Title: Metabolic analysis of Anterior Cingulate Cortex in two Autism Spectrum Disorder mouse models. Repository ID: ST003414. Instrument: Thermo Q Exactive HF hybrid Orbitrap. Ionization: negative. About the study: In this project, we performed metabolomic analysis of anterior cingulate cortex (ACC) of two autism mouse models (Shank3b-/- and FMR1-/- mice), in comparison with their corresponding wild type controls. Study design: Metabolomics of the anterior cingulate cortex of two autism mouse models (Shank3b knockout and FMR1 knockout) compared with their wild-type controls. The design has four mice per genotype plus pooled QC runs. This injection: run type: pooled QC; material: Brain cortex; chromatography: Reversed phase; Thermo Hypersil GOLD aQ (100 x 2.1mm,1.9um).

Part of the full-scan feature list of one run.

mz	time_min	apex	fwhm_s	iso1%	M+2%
115.9444	11.49	3.2e5	6	-	-
116.9526	11.49	1.7e5	4	-	-
386.2558	11.50	1.5e5	10	-	-
233.1189	11.50	7.7e5	4	16	-
193.1004	11.50	1.4e5	4	-	-
705.3004	11.50	1.2e5	3	-	-
189.1290	11.51	4.1e5	4	13	-
251.1295	11.51	1.8e5	4	-	-
451.1444	11.51	1.3e5	3	-	-
271.2075	11.51	2.7e5	4	23	-
115.9161	11.51	1.4e5	4	-	-
115.8981	11.52	3.3e5	7	-	-
388.2716	11.52	2.2e5	11	21	-
116.9060	11.52	2.0e5	9	-	-
115.8995	11.53	2.8e5	3	-	-
137.8924	11.53	1.3e5	113	-	-
269.1765	11.53	1.1e5	6	-	-
227.1660	11.54	1.9e5	6	-	-
383.2449	11.55	2.2e5	4	21	-
115.9243	11.56	2.5e5	2	-	-
269.0860	11.57	2.2e5	4	-	-
116.9523	11.57	1.8e5	2	-	-
115.9164	11.61	1.5e5	8	-	-
115.8998	11.61	2.0e5	2	-	-
116.9073	11.61	1.2e5	2	-	-
240.1612	11.62	7.2e5	14	-	-
187.1345	11.64	4.4e5	4	14	-
1402.9700	11.64	2.0e5	6	41	-
1122.1732	11.64	1.3e5	4	-	-
1402.7195	11.65	2.0e5	5	127	-
1403.4705	11.65	1.8e5	5	-	-
115.9163	11.65	1.7e5	7	-	-
299.0273	11.66	6.2e5	5	-	-
1122.5750	11.66	1.1e5	6	-	-
300.0265	11.66	1.4e5	5	-	-
251.1659	11.67	2.9e5	4	20	-
287.2236	11.68	1.3e5	9	-	-
1122.3742	11.68	1.2e5	5	-	-
115.9445	11.69	2.9e5	2	-	-
116.9527	11.69	1.7e5	3	-	-
